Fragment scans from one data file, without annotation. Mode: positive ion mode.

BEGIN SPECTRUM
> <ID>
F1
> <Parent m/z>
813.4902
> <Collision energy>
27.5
(83.0233) 116,
(439.8722) 152,
(749.1330) 131,
(813.4895) 1000
END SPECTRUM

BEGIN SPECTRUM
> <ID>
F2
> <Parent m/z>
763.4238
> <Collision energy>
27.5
(60.0816) 58,
(61.0292) 59,
(67.0551) 53,
(81.0705) 48,
(85.0291) 54,
(86.0971) 285,
(87.1004) 48,
(93.0701) 41,
(95.0858) 41,
(97.0288) 46,
(98.9846) 41,
(125.0002) 217,
(184.0735) 1000,
(185.0772) 160,
(519.2938) 68,
(713.4559) 45,
(745.4174) 71,
(763.4230) 776
END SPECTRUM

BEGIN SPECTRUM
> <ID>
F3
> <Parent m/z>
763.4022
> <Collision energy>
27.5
(67.0551) 38,
(69.0707) 20,
(79.0550) 24,
(81.0341) 22,
(81.0708) 22,
(85.0285) 24,
(93.0705) 27,
(95.0857) 32,
(184.0736) 24,
(544.2902) 20,
(763.4020) 1000
END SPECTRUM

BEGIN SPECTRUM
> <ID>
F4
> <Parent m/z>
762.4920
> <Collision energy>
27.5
(60.0816) 59,
(71.0737) 33,
(86.0971) 289,
(98.9846) 32,
(104.1074) 22,
(125.0000) 199,
(184.0734) 1000,
(712.4551) 43
END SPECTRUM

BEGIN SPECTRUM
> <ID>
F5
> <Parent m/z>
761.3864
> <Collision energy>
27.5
(63.9118) 15,
(67.0549) 53,
(79.0548) 23,
(81.0704) 37,
(85.0290) 16,
(93.0703) 20,
(95.0859) 22,
(105.0700) 15,
(119.0856) 17,
(154.0823) 14,
(184.0726) 25,
(337.2746) 22,
(593.4942) 17,
(720.3511) 17,
(761.3852) 1000
END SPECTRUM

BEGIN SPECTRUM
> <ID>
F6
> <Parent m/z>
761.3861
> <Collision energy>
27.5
(55.0186) 19,
(67.0550) 41,
(79.0547) 20,
(81.0706) 26,
(85.9210) 19,
(86.0970) 40,
(91.0546) 24,
(95.0860) 38,
(105.0705) 21,
(184.0733) 22,
(406.1634) 19,
(578.4128) 34,
(663.9384) 23,
(761.3852) 1000
END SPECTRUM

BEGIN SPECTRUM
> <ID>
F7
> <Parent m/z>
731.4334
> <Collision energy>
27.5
(61.0292) 42,
(67.0551) 70,
(69.0706) 31,
(73.0291) 30,
(79.0550) 48,
(81.0340) 35,
(81.0704) 51,
(85.0291) 63,
(91.0549) 49,
(93.0704) 70,
(95.0862) 55,
(97.0289) 43,
(107.0864) 46,
(184.0740) 44,
(390.7866) 37,
(453.2122) 76,
(519.2936) 53,
(731.4341) 1000
END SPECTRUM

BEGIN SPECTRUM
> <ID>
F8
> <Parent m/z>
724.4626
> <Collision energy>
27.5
(55.0550) 379,
(81.0343) 947,
(81.0709) 510,
(91.0545) 429,
(93.0702) 1000,
(95.0860) 414,
(119.0852) 449,
(123.1610) 369,
(171.0831) 385,
(267.1584) 708,
(273.8668) 412,
(335.2585) 669,
(343.6951) 426,
(640.6090) 399
END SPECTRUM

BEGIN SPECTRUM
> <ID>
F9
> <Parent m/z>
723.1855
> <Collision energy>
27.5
(98.9758) 245,
(116.9861) 206,
(146.9963) 151,
(158.9964) 132,
(161.0120) 132,
(177.0070) 195,
(189.0070) 257,
(201.0069) 416,
(219.0174) 452,
(237.0282) 238,
(243.0177) 181,
(261.0281) 803,
(279.0388) 590,
(291.0387) 170,
(321.0494) 325,
(381.0709) 268,
(399.0813) 347,
(441.0912) 1000
END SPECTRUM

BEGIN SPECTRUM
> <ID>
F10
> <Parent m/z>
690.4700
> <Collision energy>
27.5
(60.0816) 67,
(71.0737) 29,
(86.0970) 303,
(98.9846) 27,
(104.1074) 23,
(125.0000) 207,
(184.0734) 1000,
(690.4708) 45
END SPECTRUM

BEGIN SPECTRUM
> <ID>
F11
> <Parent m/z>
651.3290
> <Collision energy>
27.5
(60.0815) 75,
(67.0550) 26,
(71.0738) 22,
(79.0548) 21,
(81.0703) 22,
(83.0496) 20,
(86.0971) 354,
(87.1005) 46,
(95.0862) 27,
(98.9846) 51,
(104.1076) 26,
(107.0494) 40,
(121.1021) 22,
(125.0001) 252,
(184.0734) 1000,
(185.0771) 162,
(491.2390) 47,
(651.3308) 550
END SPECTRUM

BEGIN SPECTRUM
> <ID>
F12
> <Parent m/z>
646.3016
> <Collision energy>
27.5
(429.1699) 22,
(433.2379) 44,
(444.1931) 35,
(445.2012) 33,
(459.2175) 306,
(460.2258) 76,
(461.2325) 46,
(473.2307) 25,
(519.2350) 64,
(531.2381) 21,
(547.2696) 157,
(591.2577) 22,
(606.2834) 1000,
(607.2855) 62,
(617.2547) 22,
(646.3026) 61
END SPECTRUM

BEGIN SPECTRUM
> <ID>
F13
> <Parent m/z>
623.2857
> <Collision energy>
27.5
(181.0896) 71,
(476.2183) 118,
(545.2518) 174,
(563.2610) 110,
(609.4771) 78,
(623.2842) 1000
END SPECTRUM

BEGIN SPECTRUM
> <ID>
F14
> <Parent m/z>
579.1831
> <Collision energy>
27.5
(81.0341) 19,
(92.8682) 21,
(97.0646) 17,
(109.0298) 19,
(118.9455) 19,
(123.0449) 21,
(131.0499) 18,
(153.0182) 64,
(167.0702) 209,
(173.0598) 36,
(181.0500) 63,
(242.0479) 24,
(299.0532) 23,
(307.0863) 26,
(387.1454) 50,
(417.1583) 26,
(579.1849) 1000
END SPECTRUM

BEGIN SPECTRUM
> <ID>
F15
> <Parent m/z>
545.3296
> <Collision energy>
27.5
(81.0701) 6,
(153.0184) 8,
(383.2756) 6,
(545.3293) 1000
END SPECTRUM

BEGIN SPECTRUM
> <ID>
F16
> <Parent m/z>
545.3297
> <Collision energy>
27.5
(55.0186) 7,
(55.0549) 11,
(69.0343) 8,
(79.0549) 16,
(81.0339) 6,
(81.0706) 10,
(85.0290) 11,
(91.0548) 14,
(93.0703) 16,
(95.0495) 6,
(97.0284) 6,
(105.0698) 6,
(121.0648) 6,
(137.0599) 6,
(139.0753) 7,
(153.0185) 13,
(383.2756) 8,
(545.3293) 1000
END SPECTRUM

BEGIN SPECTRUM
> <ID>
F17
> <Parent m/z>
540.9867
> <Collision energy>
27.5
(116.9861) 496,
(119.0192) 932,
(134.9965) 582,
(145.0345) 381,
(155.0187) 411,
(161.0295) 611,
(173.0296) 888,
(185.0295) 637,
(187.0452) 439,
(197.0294) 366,
(203.0401) 368,
(245.0507) 1000,
(274.9752) 716,
(292.9855) 678,
(365.0928) 368,
(407.1032) 842,
(416.9871) 408,
(481.1038) 626
END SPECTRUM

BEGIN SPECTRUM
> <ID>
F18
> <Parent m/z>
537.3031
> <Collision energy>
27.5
(55.0550) 9,
(67.0550) 16,
(79.0549) 8,
(81.0702) 11,
(86.0332) 5,
(95.0861) 12,
(105.0701) 8,
(107.0861) 7,
(109.1018) 11,
(119.0857) 8,
(121.1013) 9,
(127.8611) 6,
(133.1007) 8,
(174.1343) 5,
(301.2031) 7,
(337.2199) 6,
(537.3034) 1000
END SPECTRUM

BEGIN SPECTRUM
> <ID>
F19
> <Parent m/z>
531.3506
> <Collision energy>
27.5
(55.0551) 10,
(67.0551) 8,
(69.0343) 9,
(69.0706) 10,
(70.9807) 11,
(73.0291) 6,
(79.0549) 9,
(81.0341) 12,
(81.0705) 12,
(83.0498) 6,
(85.0291) 8,
(91.0546) 7,
(93.0705) 11,
(105.0702) 10,
(107.0859) 9,
(109.0285) 9,
(137.0600) 7,
(531.3498) 1000
END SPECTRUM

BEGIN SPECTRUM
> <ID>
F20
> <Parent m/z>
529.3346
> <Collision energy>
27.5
(67.0548) 9,
(69.0706) 5,
(71.0295) 6,
(71.0330) 6,
(79.0546) 9,
(81.0342) 6,
(81.0704) 6,
(91.0552) 5,
(105.0703) 7,
(107.0857) 8,
(109.1025) 5,
(137.0599) 6,
(147.1172) 5,
(349.2703) 6,
(367.2846) 6,
(499.3237) 14,
(529.3341) 1000
END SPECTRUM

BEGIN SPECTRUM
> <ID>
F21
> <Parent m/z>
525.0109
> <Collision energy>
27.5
(56.9656) 66,
(98.9758) 338,
(116.9862) 469,
(134.9965) 464,
(153.0070) 93,
(258.9980) 471,
(274.9769) 75,
(277.0084) 1000,
(283.0002) 89,
(301.0101) 206,
(316.9873) 83,
(359.0022) 59,
(382.9987) 116,
(401.0100) 715,
(402.0115) 69,
(419.0253) 138,
(424.0261) 61,
(525.0117) 352
END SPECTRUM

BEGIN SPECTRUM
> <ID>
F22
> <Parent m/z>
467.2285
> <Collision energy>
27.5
(69.0343) 20,
(79.0185) 55,
(79.0550) 20,
(81.0342) 27,
(85.0290) 22,
(91.0548) 37,
(97.0289) 26,
(105.0703) 23,
(125.0234) 42,
(127.0391) 35,
(143.0339) 88,
(153.0182) 1000,
(154.0215) 41,
(303.0504) 21,
(304.0533) 23,
(305.0553) 39
END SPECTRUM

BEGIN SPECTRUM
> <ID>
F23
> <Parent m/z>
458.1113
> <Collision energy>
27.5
(79.0186) 43,
(81.0341) 52,
(85.0290) 29,
(97.0291) 37,
(109.0288) 31,
(113.0297) 47,
(125.0235) 31,
(126.0374) 107,
(127.0387) 33,
(143.0340) 69,
(144.0478) 1000,
(153.0182) 905,
(154.0213) 27,
(171.0289) 48,
(208.0290) 27,
(297.0609) 51,
(306.1015) 27,
(458.1132) 40
END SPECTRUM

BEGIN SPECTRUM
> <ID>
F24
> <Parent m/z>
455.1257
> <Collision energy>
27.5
(119.0192) 289,
(137.0297) 136,
(145.0346) 198,
(157.0347) 91,
(161.0295) 112,
(169.0348) 205,
(185.0294) 126,
(187.0453) 390,
(203.0398) 94,
(229.0559) 153,
(239.0611) 98,
(247.0667) 106,
(263.0611) 564,
(275.0612) 1000,
(289.0772) 101,
(293.0717) 345,
(377.0922) 112,
(395.1028) 116
END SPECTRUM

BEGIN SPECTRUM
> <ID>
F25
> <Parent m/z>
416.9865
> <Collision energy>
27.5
(56.9657) 426,
(98.9758) 507,
(116.9862) 761,
(134.9966) 841,
(156.9746) 246,
(174.9857) 459,
(177.0091) 269,
(198.9854) 219,
(213.0009) 420,
(219.0194) 283,
(261.0307) 597,
(262.0313) 256,
(274.9752) 543,
(276.9760) 276,
(277.0093) 335,
(292.9861) 327,
(301.0158) 1000,
(357.0436) 661
END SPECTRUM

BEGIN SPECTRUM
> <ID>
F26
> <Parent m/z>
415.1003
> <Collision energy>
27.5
(70.0658) 200,
(85.0290) 359,
(97.0293) 232,
(98.9757) 262,
(116.9866) 274,
(128.9875) 192,
(142.8895) 184,
(153.0189) 927,
(253.0464) 272,
(254.0544) 187,
(344.4020) 169,
(415.1024) 1000
END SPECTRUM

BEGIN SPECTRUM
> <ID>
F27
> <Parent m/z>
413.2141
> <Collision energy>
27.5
(93.0701) 6,
(133.1011) 6,
(161.0290) 5,
(413.2141) 1000
END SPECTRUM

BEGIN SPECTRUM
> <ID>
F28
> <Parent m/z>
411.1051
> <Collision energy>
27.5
(56.9655) 282,
(69.0343) 383,
(71.0345) 571,
(81.0342) 373,
(84.0816) 271,
(85.0292) 322,
(97.0287) 315,
(99.0447) 314,
(105.0702) 368,
(116.1072) 368,
(121.1004) 227,
(128.9861) 281,
(133.0646) 246,
(153.0183) 660,
(237.0278) 758,
(398.9622) 272,
(411.1080) 1000
END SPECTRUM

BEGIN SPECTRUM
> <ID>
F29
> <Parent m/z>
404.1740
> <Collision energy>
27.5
(56.9657) 209,
(98.9758) 395,
(116.9862) 536,
(122.0362) 49,
(134.9966) 639,
(137.0598) 460,
(153.0071) 133,
(158.0120) 58,
(226.1115) 133,
(235.0277) 391,
(238.0150) 41,
(244.1217) 137,
(253.0384) 1000,
(268.1220) 38,
(271.0478) 83,
(276.0545) 182,
(344.1526) 76,
(404.1746) 552
END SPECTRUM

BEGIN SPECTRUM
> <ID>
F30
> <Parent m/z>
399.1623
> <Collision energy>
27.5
(57.0342) 6,
(69.0343) 8,
(70.0658) 6,
(79.0549) 10,
(85.0289) 12,
(91.0548) 7,
(93.0705) 15,
(109.0292) 9,
(133.0535) 6,
(315.1049) 6,
(315.9260) 7,
(369.1526) 18,
(399.1624) 1000
END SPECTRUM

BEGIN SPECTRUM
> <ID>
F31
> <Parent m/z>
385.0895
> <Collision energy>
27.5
(56.9656) 200,
(69.0341) 178,
(75.0548) 137,
(81.9822) 117,
(85.0291) 319,
(98.9757) 466,
(109.0285) 140,
(116.9864) 307,
(127.0385) 154,
(152.1275) 126,
(153.0185) 352,
(219.0178) 147,
(237.0281) 148,
(385.0893) 1000
END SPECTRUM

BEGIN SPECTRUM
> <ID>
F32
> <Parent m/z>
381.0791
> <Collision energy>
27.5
(73.9211) 62,
(219.0260) 68,
(363.7973) 68,
(381.0782) 1000
END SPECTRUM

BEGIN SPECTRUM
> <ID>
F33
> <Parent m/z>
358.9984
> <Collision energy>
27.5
(56.9656) 335,
(97.0291) 175,
(98.9758) 247,
(116.9861) 467,
(134.9967) 492,
(153.0077) 162,
(158.9723) 211,
(172.9523) 401,
(176.9827) 337,
(190.9642) 226,
(200.9829) 298,
(214.9982) 185,
(219.0206) 163,
(294.9317) 210,
(303.0153) 1000,
(316.9922) 202,
(321.0262) 156,
(335.0047) 174
END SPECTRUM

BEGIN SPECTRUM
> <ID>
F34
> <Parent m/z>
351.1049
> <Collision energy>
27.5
(50.9727) 232,
(119.0188) 361,
(131.0189) 556,
(145.0340) 434,
(160.8368) 241,
(161.0285) 283,
(173.0292) 540,
(185.0300) 356,
(249.0275) 287,
(289.0779) 310,
(343.0295) 232,
(351.1070) 1000
END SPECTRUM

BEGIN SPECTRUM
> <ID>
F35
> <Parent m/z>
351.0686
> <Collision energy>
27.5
(56.0847) 36,
(63.9631) 36,
(69.8902) 152,
(69.8943) 65,
(132.1177) 33,
(187.0246) 34,
(238.1331) 36,
(351.0689) 1000
END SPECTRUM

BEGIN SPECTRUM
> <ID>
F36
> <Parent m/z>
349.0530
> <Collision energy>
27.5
(63.9061) 171,
(70.8889) 158,
(74.0204) 175,
(81.9000) 154,
(119.0193) 436,
(123.0561) 150,
(131.0191) 359,
(137.0660) 175,
(139.9303) 162,
(168.9972) 175,
(191.8347) 158,
(215.0032) 321,
(247.0300) 444,
(331.0998) 227,
(349.0566) 1000
END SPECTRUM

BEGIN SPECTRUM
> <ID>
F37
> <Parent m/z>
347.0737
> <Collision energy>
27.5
(69.8986) 142,
(210.1358) 23,
(338.2321) 26,
(347.0733) 1000
END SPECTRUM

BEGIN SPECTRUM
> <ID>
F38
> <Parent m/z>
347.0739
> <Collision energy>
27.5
(56.9656) 163,
(62.0670) 94,
(69.0343) 85,
(70.9372) 171,
(70.9406) 165,
(85.0293) 191,
(97.0287) 230,
(107.0589) 82,
(136.0617) 146,
(160.0839) 90,
(176.0330) 101,
(176.0522) 113,
(185.0411) 112,
(285.1344) 100,
(301.1240) 202,
(347.0702) 1000
END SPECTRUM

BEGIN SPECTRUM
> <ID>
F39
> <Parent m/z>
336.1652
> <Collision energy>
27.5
(69.0705) 515,
(79.0550) 779,
(81.0341) 702,
(93.0702) 720,
(139.0755) 621,
(153.0180) 404,
(161.0229) 433,
(163.0383) 598,
(179.0336) 540,
(189.0182) 709,
(191.0333) 438,
(207.0285) 521,
(217.0136) 756,
(219.0294) 704,
(235.0240) 1000,
(245.0088) 901,
(273.0038) 693,
(275.0179) 418
END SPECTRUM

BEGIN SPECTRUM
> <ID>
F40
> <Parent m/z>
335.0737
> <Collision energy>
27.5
(68.0078) 189,
(69.9484) 1000,
(119.0189) 286,
(131.0191) 227,
(161.0307) 205,
(187.0845) 200,
(276.0271) 184,
(303.0137) 357
END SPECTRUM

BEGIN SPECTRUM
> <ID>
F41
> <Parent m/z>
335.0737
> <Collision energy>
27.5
(85.0291) 119,
(97.0280) 129,
(119.0188) 140,
(127.0391) 164,
(195.0647) 103,
(201.0074) 121,
(213.8663) 135,
(262.0318) 110,
(303.0132) 190,
(305.3272) 120,
(335.0745) 1000
END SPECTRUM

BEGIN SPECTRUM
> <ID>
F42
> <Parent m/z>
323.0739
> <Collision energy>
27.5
(70.1756) 253,
(70.1798) 439,
(70.8497) 115,
(75.5826) 120,
(116.3876) 147,
(143.1398) 123,
(224.7751) 131,
(228.5039) 139,
(242.5553) 156,
(323.0744) 1000
END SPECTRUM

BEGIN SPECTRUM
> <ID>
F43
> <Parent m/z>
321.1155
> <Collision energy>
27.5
(119.0191) 18,
(131.0191) 12,
(133.0349) 18,
(141.0660) 15,
(145.0355) 7,
(160.0964) 8,
(173.0297) 12,
(219.0714) 15,
(221.0514) 10,
(231.0712) 12,
(245.0516) 8,
(254.1507) 6,
(277.0345) 8,
(303.0128) 17,
(321.1155) 1000
END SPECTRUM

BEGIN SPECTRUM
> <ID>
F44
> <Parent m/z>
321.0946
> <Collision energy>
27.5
(56.9658) 744,
(86.9534) 372,
(101.0090) 397,
(111.0557) 500,
(119.0196) 1000,
(141.0662) 474,
(173.8777) 320,
(219.0366) 641,
(221.0511) 628,
(247.0314) 423,
(279.0933) 423,
(303.1334) 423
END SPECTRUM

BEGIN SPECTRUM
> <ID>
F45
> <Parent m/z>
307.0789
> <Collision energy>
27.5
(84.0454) 254,
(101.0087) 357,
(119.0194) 1000,
(119.0322) 289,
(155.0182) 302,
(173.0295) 382,
(183.9836) 265,
(210.8601) 254
END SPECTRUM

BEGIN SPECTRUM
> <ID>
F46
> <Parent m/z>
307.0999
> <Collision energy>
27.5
(101.0088) 22,
(119.0193) 101,
(131.0190) 32,
(133.0348) 37,
(145.0345) 41,
(155.0190) 25,
(157.0349) 28,
(161.0297) 26,
(163.0459) 40,
(173.0302) 39,
(175.0452) 23,
(181.0559) 29,
(205.0558) 52,
(217.0559) 47,
(221.0507) 28,
(247.0675) 23,
(265.0778) 23,
(307.1017) 1000
END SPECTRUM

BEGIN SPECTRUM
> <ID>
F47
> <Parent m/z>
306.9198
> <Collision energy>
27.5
(56.9656) 554,
(90.9482) 186,
(95.0854) 178,
(98.9754) 299,
(116.9860) 531,
(132.9578) 187,
(134.9966) 1000,
(137.0595) 324,
(153.0068) 182,
(177.0549) 225,
(220.8829) 212,
(240.9097) 387,
(242.9090) 254,
(283.9855) 315,
(285.8411) 180,
(287.2747) 169,
(301.8895) 300,
(306.9205) 262
END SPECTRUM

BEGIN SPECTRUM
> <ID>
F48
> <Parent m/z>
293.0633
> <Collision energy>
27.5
(91.9853) 57,
(119.0191) 298,
(131.0190) 133,
(136.1337) 80,
(143.0193) 351,
(161.0298) 559,
(173.0298) 161,
(203.0402) 284,
(293.0636) 1000
END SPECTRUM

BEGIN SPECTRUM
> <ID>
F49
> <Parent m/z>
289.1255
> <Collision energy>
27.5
(56.9656) 17,
(81.0704) 21,
(111.0446) 20,
(123.0439) 42,
(127.0390) 51,
(135.0439) 49,
(139.0385) 14,
(153.0183) 44,
(155.0861) 17,
(163.0393) 41,
(202.9842) 20,
(233.0040) 15,
(243.0653) 16,
(289.1257) 1000
END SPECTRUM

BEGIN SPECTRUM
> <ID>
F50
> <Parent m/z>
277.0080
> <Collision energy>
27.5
(56.9656) 124,
(57.0708) 126,
(98.9759) 459,
(116.9867) 414,
(119.0193) 1000,
(134.9966) 296,
(137.0296) 306,
(143.0188) 111,
(157.0349) 282,
(161.0295) 439,
(163.0389) 602,
(175.0453) 305,
(177.0092) 419,
(185.0293) 173,
(219.0203) 250,
(235.1697) 239,
(258.9978) 133,
(277.0088) 313
END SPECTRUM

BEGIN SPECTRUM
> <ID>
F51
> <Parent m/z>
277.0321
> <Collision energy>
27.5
(56.9656) 288,
(69.9606) 856,
(69.9647) 371,
(84.9602) 243,
(91.1024) 224,
(116.9865) 224,
(119.0193) 1000,
(131.0194) 273,
(133.0170) 233,
(145.0347) 274,
(161.0297) 546,
(173.0303) 331,
(175.0453) 233,
(176.0808) 256,
(185.0286) 422,
(197.0293) 304,
(245.0496) 574,
(277.0327) 873
END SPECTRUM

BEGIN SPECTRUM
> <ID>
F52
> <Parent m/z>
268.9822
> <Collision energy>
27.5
(80.9261) 76,
(175.0950) 84,
(186.9493) 91,
(259.2305) 89,
(268.9825) 1000
END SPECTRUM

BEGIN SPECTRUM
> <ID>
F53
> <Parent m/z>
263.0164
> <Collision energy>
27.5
(83.8929) 110,
(93.9770) 97,
(101.0087) 242,
(119.0196) 628,
(131.0191) 254,
(143.0188) 386,
(155.0191) 142,
(161.0297) 1000,
(173.0300) 291,
(191.0397) 258,
(216.8439) 109,
(263.0158) 168
END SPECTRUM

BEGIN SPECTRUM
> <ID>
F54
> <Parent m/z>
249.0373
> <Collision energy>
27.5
(57.0054) 109,
(57.0833) 98,
(94.9301) 438,
(98.9755) 200,
(101.0089) 155,
(119.0192) 782,
(137.0297) 225,
(145.0354) 124,
(158.9987) 117,
(159.0133) 127,
(161.0298) 269,
(177.0073) 147,
(177.0237) 168,
(189.0244) 137,
(249.0369) 1000
END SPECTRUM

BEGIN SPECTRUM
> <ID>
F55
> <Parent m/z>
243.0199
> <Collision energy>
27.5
(56.9656) 64,
(98.9758) 112,
(101.0087) 33,
(116.9862) 170,
(119.0192) 424,
(134.9966) 285,
(137.0295) 236,
(153.0075) 88,
(158.9985) 36,
(177.0095) 942,
(178.0105) 52,
(201.0093) 39,
(217.0409) 109,
(219.0200) 1000,
(220.0213) 88,
(221.0180) 42,
(225.0084) 73,
(243.0194) 203
END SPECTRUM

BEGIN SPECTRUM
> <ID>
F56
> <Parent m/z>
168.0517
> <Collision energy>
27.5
(56.9656) 115,
(100.0248) 50,
(103.0062) 64,
(118.0351) 68,
(119.0191) 368,
(121.0166) 1000,
(122.0196) 412,
(137.0296) 210,
(139.0269) 666,
(140.0301) 293,
(144.0322) 300,
(144.0496) 95,
(145.0354) 611,
(162.0431) 161,
(162.0613) 61,
(163.0270) 66,
(163.0462) 309,
(168.0510) 95
END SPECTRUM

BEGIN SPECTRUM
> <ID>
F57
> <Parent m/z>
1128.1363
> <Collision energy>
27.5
(81.0341) 198,
(109.0287) 177,
(165.0182) 107,
(193.0131) 333,
(203.0337) 51,
(219.0285) 55,
(221.0079) 505,
(231.0286) 220,
(247.0236) 130,
(257.0073) 78,
(259.0236) 337,
(275.0183) 163,
(277.0340) 1000,
(285.0029) 56,
(303.0132) 780,
(477.0296) 223,
(621.0720) 107,
(941.0879) 553
END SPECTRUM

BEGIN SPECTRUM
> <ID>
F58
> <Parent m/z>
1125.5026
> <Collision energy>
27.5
(425.1623) 75,
(426.1693) 60,
(439.1364) 120,
(440.1927) 38,
(441.1927) 289,
(453.1535) 135,
(454.1605) 42,
(467.1714) 228,
(468.1784) 107,
(469.1882) 96,
(481.1477) 126,
(495.1613) 49,
(496.1712) 97,
(555.2236) 284,
(583.2187) 786,
(584.2220) 47,
(615.2446) 72,
(643.2392) 1000
END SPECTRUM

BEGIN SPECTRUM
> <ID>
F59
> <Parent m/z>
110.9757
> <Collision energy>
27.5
(55.0188) 126,
(55.0551) 408,
(56.0504) 68,
(56.9657) 1000,
(65.0394) 175,
(67.0551) 101,
(68.0503) 56,
(69.0343) 227,
(70.0659) 627,
(70.9426) 71,
(71.9527) 155,
(82.0533) 143,
(82.0659) 92,
(83.0498) 364,
(83.0610) 134,
(84.0815) 93,
(94.0658) 113,
(96.0688) 64
END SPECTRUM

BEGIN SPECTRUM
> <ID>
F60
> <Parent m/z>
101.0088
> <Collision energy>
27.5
(55.0187) 77,
(55.0551) 320,
(56.0503) 105,
(56.9656) 1000,
(57.0343) 118,
(58.0660) 59,
(58.9617) 59,
(59.0500) 82,
(59.0612) 146,
(60.9585) 114,
(71.0499) 61,
(73.0291) 107,
(77.0087) 132,
(83.0497) 182,
(84.0450) 132,
(95.0194) 61,
(98.9758) 84,
(101.0088) 125
END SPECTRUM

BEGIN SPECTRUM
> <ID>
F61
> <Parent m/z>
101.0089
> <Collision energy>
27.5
(55.0550) 81,
(56.0502) 268,
(56.9656) 545,
(58.9617) 512,
(59.0613) 455,
(59.9617) 73,
(60.0452) 171,
(60.9585) 407,
(71.9527) 122,
(77.0088) 73,
(83.0153) 146,
(84.0452) 130,
(96.1160) 65,
(101.0088) 1000
END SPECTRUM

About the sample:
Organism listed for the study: Triadica sebifera
Acquired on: Q Exactive
Title: Reference metabolome of Triadica sebifera, several tissues, redundant spectra removed
